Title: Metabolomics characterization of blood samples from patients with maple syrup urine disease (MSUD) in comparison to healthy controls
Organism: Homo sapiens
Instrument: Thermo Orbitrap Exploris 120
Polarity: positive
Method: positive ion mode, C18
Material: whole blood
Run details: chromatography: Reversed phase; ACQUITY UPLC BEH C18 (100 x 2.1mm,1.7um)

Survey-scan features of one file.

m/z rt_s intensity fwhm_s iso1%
123.1168 103 8.7e5 16 -
124.0585 103 7.7e5 3 -
126.1156 104 7.8e6 4 -
121.0648 104 7.4e6 6 12
120.1044 104 2.9e6 9 -
371.1002 104 1.4e6 55 -
179.1063 104 8.4e5 85 -
73.0473 104 6.1e6 49 -
86.9931 104 5.0e6 27 -
166.1244 104 4.7e6 9 -
74.0605 104 2.5e6 11 -
121.0778 104 1.9e6 9 -
85.1015 104 1.3e6 34 -
120.0583 104 9.5e5 6 -
101.0963 104 8.5e5 10 -
86.0604 105 8.9e5 99 -
127.1117 105 2.0e6 96 -
152.0356 106 9.6e5 14 -
110.0088 106 7.6e6 14 -
175.0013 107 6.9e6 30 -
82.5375 107 5.5e6 20 -
84.9601 107 1.5e6 50 -
82.0655 107 1.0e7 6 -
136.0755 107 9.4e5 13 -
88.0760 108 6.8e6 41 -
166.1285 108 8.7e5 4 -
149.0476 109 1.2e6 51 -
102.9705 109 1.1e6 36 -
137.1323 109 9.5e5 31 -
102.0915 109 5.6e6 13 -
72.0813 110 2.1e6 61 -
82.5375 110 7.9e6 2 -
146.0296 110 1.4e6 22 -
105.0034 111 9.7e6 15 -
88.9906 111 9.3e5 42 -
97.0078 111 8.7e5 38 -
82.0655 111 9.5e6 5 -
110.0088 111 8.3e6 5 -
118.0863 111 7.8e6 37 -
445.1187 111 1.1e6 27 -
202.0156 111 7.7e5 24 -
121.0648 112 6.0e6 37 -
183.0802 112 5.0e6 301 -
163.0750 112 2.5e6 90 13
127.0389 112 1.8e6 60 -
135.0803 112 9.5e5 122 -
114.0914 113 4.2e6 81 -
107.0010 113 2.0e6 31 -
103.0545 114 7.6e6 3 -
109.1013 114 2.3e6 127 -
132.9980 115 7.8e5 30 -
147.0500 115 8.4e6 48 -
102.0916 115 5.5e6 6 -
74.0605 115 2.7e6 51 -
134.0446 115 1.9e6 8 -
120.0656 115 2.2e6 15 -
156.9745 115 1.1e6 22 -
91.0577 116 7.9e6 38 -
73.0653 116 4.4e6 56 -
163.0445 116 9.0e5 38 -
105.0035 116 1.0e7 23 -
184.9693 116 1.4e6 24 -
165.0605 116 1.4e6 51 -
123.0138 116 1.3e6 34 -
87.0808 117 1.6e6 75 -
132.0766 117 1.5e6 4 -
136.0755 117 1.1e6 9 -
86.0968 117 4.7e6 11 -
87.9938 117 9.5e5 39 -
111.1169 118 2.5e6 128 -
145.0344 118 2.0e6 41 -
86.9931 118 6.1e6 27 -
161.0958 118 4.3e6 129 -
119.0856 118 3.7e6 58 -
106.0042 119 1.7e6 47 -
125.1121 120 6.6e6 2 -
113.0346 120 2.2e6 51 -
132.0765 120 1.9e6 2 -
163.1326 121 8.4e5 67 -
362.1547 121 1.2e6 11 -
125.1121 122 5.6e6 10 -
141.9584 122 2.7e6 87 -
83.0378 122 1.5e6 7 -
132.0766 123 1.7e6 4 -
89.0713 123 1.0e6 97 -
159.9689 123 1.2e6 47 -
116.0707 123 7.9e6 28 -
100.0246 123 4.9e6 18 -
159.0135 123 3.0e6 23 13
86.0968 124 4.6e6 3 -
82.0655 124 1.0e7 14 -
145.0493 124 2.7e6 71 -
102.0916 125 6.3e6 3 -
177.0241 125 2.6e6 25 -
161.0292 125 8.7e5 29 -
132.0766 125 1.4e6 2 -
114.0914 126 5.4e6 12 -
133.0316 126 9.0e5 26 -
82.0655 127 1.1e7 4 -
84.0666 127 1.0e6 2 -
102.0916 128 5.8e6 4 -
222.1120 128 2.3e6 62 -
136.0755 129 8.8e5 5 -
94.0454 129 6.6e6 8 -
123.0553 129 5.9e6 64 -
146.0296 130 2.0e6 53 -
99.5314 130 8.4e5 43 -
73.5323 131 3.9e6 7 -
86.0968 131 4.7e6 7 -
110.0088 133 1.1e7 28 -
419.1760 133 2.5e6 8 20
219.1333 133 1.5e6 8 -
70.0131 133 1.1e6 33 -
82.0655 135 1.3e7 10 -
114.0734 135 8.5e6 66 -
250.0927 135 2.2e6 7 -
136.0755 135 1.1e6 6 -
101.0254 135 1.4e6 30 -
95.0494 135 1.2e6 3 -
85.0845 136 8.9e6 64 -
90.5262 136 3.3e6 30 -
86.0968 136 5.6e6 2 -
84.0959 136 1.2e6 12 -
246.1442 136 8.0e5 6 -
212.1207 137 2.2e6 7 21
194.1172 137 1.8e6 21 -
182.1033 137 1.6e6 32 -
120.0236 137 8.5e5 50 -
295.1279 137 8.4e5 6 -
83.0608 138 2.4e6 14 -
102.0916 139 7.3e6 10 -
86.0968 139 4.9e6 2 -
118.0350 139 1.4e6 42 -
289.4941 139 8.9e5 4 -
441.2154 140 3.1e6 2 -
83.0150 140 9.0e5 34 -
440.9647 140 3.0e6 3 40
587.6179 140 2.3e6 3 76
102.0221 140 1.6e6 34 -
81.5210 141 1.6e6 29 -
117.9905 141 1.1e6 49 -
82.0656 141 1.2e7 2 -
113.9638 141 2.0e6 71 -
73.5323 142 7.4e6 11 -
102.0916 142 7.4e6 4 -
82.0142 142 6.5e6 18 -
90.5262 142 3.6e6 26 -
254.8165 142 2.2e6 5 39
381.7210 142 1.1e6 5 74
209.1260 143 9.7e5 5 -
124.0412 143 8.2e5 10 -
73.5323 143 7.8e6 9 -
544.9196 143 8.1e5 3 58
98.5123 144 1.2e6 32 -
85.0288 144 9.3e5 7 -
351.5116 144 8.1e5 3 48
346.5163 144 8.0e5 3 64
88.0761 144 5.4e6 5 -
473.9882 144 1.7e6 3 61
474.2387 145 1.5e6 2 -
208.6466 145 1.3e6 4 -
130.1590 145 9.2e5 6 -
631.9832 145 8.3e5 3 -
418.7029 145 8.3e5 3 -
350.6294 145 8.1e5 3 -
355.6759 145 6.0e6 3 31
386.5545 145 4.7e6 3 67
318.1654 145 2.2e6 4 -
203.1387 145 1.2e6 7 -
579.3288 145 1.0e6 4 103
344.5806 145 8.1e5 3 -
233.0990 145 8.0e5 3 -
124.0413 145 7.9e5 5 -
290.1707 145 7.9e5 4 -
295.1806 146 2.5e6 3 36
355.5654 146 1.6e6 3 38
655.6513 146 1.3e6 3 83
278.8394 146 1.1e6 2 -
84.0772 146 9.8e5 2 -
688.1552 146 9.3e5 3 -
192.1380 146 8.9e5 4 -
223.1073 146 9.3e6 3 11
490.7115 146 3.7e6 3 39
180.0877 146 2.7e6 5 -
142.0605 146 1.7e6 3 -
346.1962 146 1.7e6 4 -
415.2210 146 1.2e6 3 42
237.1228 146 9.4e5 3 -
151.0657 146 8.3e5 3 -
403.8509 146 7.9e5 2 -
189.1230 147 4.0e6 4 8
242.0993 147 2.2e6 4 -
202.1071 147 1.1e6 4 -
86.0968 147 5.8e6 24 -
176.0737 147 5.5e6 5 6
196.0965 147 2.5e6 3 -
249.1262 147 1.7e6 4 -
136.0755 147 1.4e6 10 -
320.1575 147 1.0e6 3 -
110.0089 147 1.1e7 3 -
102.0916 147 7.4e6 7 -
384.1865 147 6.0e6 3 40
137.0595 147 1.9e6 67 -
233.1493 147 1.4e6 4 -
272.1596 148 8.6e5 4 -
232.6339 148 8.5e5 2 -
312.1908 148 1.7e6 3 -
394.1711 148 1.4e6 5 31
319.9451 148 1.1e6 5 -
488.7322 148 1.1e6 3 58
320.1959 148 1.0e6 3 -
452.1762 148 8.4e5 4 -
347.1915 149 1.1e6 5 -
334.2003 149 1.0e6 3 -
336.1544 149 9.7e5 4 -
82.0656 149 1.3e7 8 -
201.1230 149 2.1e6 6 -
84.0781 149 1.2e6 5 -
360.2118 149 1.0e6 3 -
195.1224 149 9.0e5 8 -
334.4512 149 8.4e5 2 -
217.1048 149 8.1e5 8 -
261.1438 150 2.0e6 5 -
317.1810 150 1.6e6 4 -
271.1758 150 1.5e6 3 23
432.7003 150 2.0e6 3 37
243.1334 150 1.2e6 4 -
110.0089 151 1.2e7 3 -
95.0494 151 1.2e6 14 -
310.8578 151 8.9e5 2 57
419.7051 151 5.5e6 3 43
384.1139 151 4.2e6 3 15
100.0760 151 2.2e6 23 -
252.0721 151 1.4e6 3 -
373.2073 151 1.3e6 4 -
527.2808 151 9.7e5 3 -
361.1707 151 9.1e5 5 -
375.6784 152 2.2e6 2 32
84.0960 152 1.4e6 3 -
231.1698 152 1.3e6 3 -
389.2383 152 8.1e5 4 -
88.0761 152 5.9e6 6 -
82.0142 152 5.7e6 8 -
304.1495 152 9.3e5 4 -
110.0089 153 1.3e7 2 -
102.0916 153 8.4e6 6 -
416.7231 153 2.1e6 2 41
84.0666 153 1.4e6 2 -
278.1563 153 1.3e6 4 -
177.0907 153 1.2e6 89 -
278.4071 153 1.2e6 4 -
370.5391 153 4.3e6 6 57
318.1656 153 2.3e6 3 -
149.0475 153 9.6e5 7 -
364.5358 153 8.3e5 6 -
375.1870 154 1.2e7 3 36
555.3057 154 9.2e5 5 50
334.1600 154 7.9e5 6 -
276.1799 154 7.1e6 3 16
346.6764 154 4.2e6 3 43
386.1711 154 1.0e6 3 -
417.2445 155 1.4e7 3 17
110.0089 155 1.4e7 2 -
114.0735 155 9.1e6 9 -
82.0142 155 6.4e6 4 -
270.1917 155 9.3e5 4 -
123.0403 155 7.2e6 27 12
246.1443 155 5.2e6 4 10
188.0765 155 1.6e6 13 -
408.8816 155 9.2e5 4 54
102.0916 155 7.4e6 1 -
103.1120 155 7.3e6 6 -
229.1542 156 4.2e6 12 16
330.1673 156 1.7e6 3 35
152.0386 156 1.4e6 23 -
88.0761 156 5.6e6 2 -
114.0735 157 8.1e6 2 -
146.1174 157 8.0e6 4 8
241.1541 157 2.0e6 9 -
280.1285 157 1.7e6 3 -
358.1963 157 1.0e6 4 -
372.5548 157 8.0e5 4 -
276.1549 157 8.2e5 4 -
82.0656 158 1.5e7 2 -
249.1568 158 2.6e6 6 -
394.1715 158 9.7e5 4 -
110.0089 159 1.4e7 6 -
308.6860 159 1.6e6 3 37
338.1338 159 1.4e6 4 -
272.2325 159 1.3e6 5 -
337.1496 159 1.3e6 4 -
231.1698 159 1.2e6 4 -
74.5310 159 1.4e6 32 -
259.1646 159 8.0e5 12 -
130.0650 160 7.0e6 2 -
239.1484 160 9.1e5 8 -
327.8408 160 8.3e5 3 -
330.2014 160 2.3e6 4 -
223.1073 160 1.6e6 3 -
101.0254 160 1.2e6 7 -
143.0726 161 3.3e6 2 -
129.0395 161 2.2e6 14 -
365.1809 161 2.2e6 3 -
149.0476 161 1.2e6 8 -
124.0413 161 1.2e6 6 -
159.0914 161 1.3e7 3 12
170.0600 161 6.6e6 4 -
163.0387 161 5.4e6 309 -
273.0714 161 3.9e6 3 24
463.2268 161 2.0e6 3 95
91.0451 161 1.4e6 33 -
84.0118 161 1.4e6 7 -
191.0944 161 1.3e6 9 -
165.0606 161 9.3e5 16 -
142.0348 161 8.5e5 17 -
140.0555 161 7.7e5 15 -
130.0651 162 1.3e7 3 -
114.0735 162 9.1e6 10 -
132.0807 162 7.5e6 4 15
83.0379 162 6.8e6 29 -
227.0785 162 2.6e6 5 -
160.0755 162 2.3e6 4 -
142.0650 162 2.3e6 4 -
206.0943 162 1.8e6 3 -
157.0759 162 1.4e6 3 -
74.0327 162 1.3e6 19 -
263.0423 162 1.2e6 4 -
141.0507 162 1.1e6 31 -
230.1233 162 1.1e6 9 -
138.0273 162 9.5e5 7 -
94.5458 162 3.2e6 28 -
115.0543 162 1.9e6 4 -
221.0916 162 1.9e6 4 -
94.5471 162 1.7e6 27 -
320.5211 162 1.7e6 3 -
84.0667 162 1.7e6 12 -
84.0842 162 1.6e6 4 -
102.0341 162 1.3e6 2 -
125.0379 162 1.2e6 28 -
407.1702 162 9.9e5 2 -
160.0372 162 9.6e5 14 -
183.0976 162 9.4e5 6 -
201.0080 162 8.8e5 5 -
190.0975 162 8.7e5 7 -
394.7283 163 1.4e6 3 -
85.0782 163 1.3e6 19 -
202.0326 163 7.0e6 5 -
136.0616 163 5.1e6 3 -
138.0184 163 1.5e6 5 -
139.0307 163 1.3e6 3 -
155.0388 164 4.8e6 5 -
183.0205 164 4.8e6 4 -
139.0121 164 4.3e6 5 -
286.0319 164 3.9e6 4 -
113.0154 164 1.3e6 5 -
268.0214 164 1.2e7 4 13
202.0345 164 6.5e6 3 -
222.0289 164 4.1e6 3 -
622.0914 164 4.0e6 2 -
95.0494 164 3.9e6 6 -
620.0950 164 3.6e6 2 -
156.0311 164 3.1e6 3 -
309.0479 164 2.7e6 5 -
104.0497 164 2.5e6 4 -
138.0233 164 2.3e6 5 -
202.0266 164 2.1e6 3 -
224.0258 164 2.0e6 2 -
467.0611 164 1.9e6 4 -
288.0294 164 1.8e6 4 -
328.0787 164 1.7e6 5 -
101.0393 164 1.6e6 2 -
201.0445 165 1.2e7 3 -
203.0417 165 5.4e6 3 -
125.0155 165 3.5e6 3 -
182.0364 165 2.9e6 4 -
102.0467 165 2.7e6 5 -
335.1049 165 2.6e6 4 -
155.0256 165 2.4e6 4 -
157.0360 165 2.0e6 4 -
348.1757 165 2.0e6 6 -
303.0544 165 2.0e6 4 -
222.5417 165 1.7e6 5 -
336.0851 165 1.5e6 6 -
469.0574 165 1.3e6 4 -
79.0547 165 1.1e6 6 -
165.0099 165 4.8e6 4 -
156.0739 165 3.0e6 4 -
426.2145 165 2.0e6 5 -
185.0176 165 2.0e6 4 -
315.1277 165 1.4e6 4 -
423.0528 165 1.4e6 3 -
313.1306 166 3.7e6 5 -
144.0653 166 3.5e6 4 -
260.0431 166 2.6e6 4 -
214.0502 166 1.9e6 4 -
251.1635 166 1.5e6 15 -
103.0506 166 1.3e6 5 -
149.0231 166 1.2e7 309 -
281.1124 166 1.2e7 3 11
192.0686 166 6.9e6 4 -
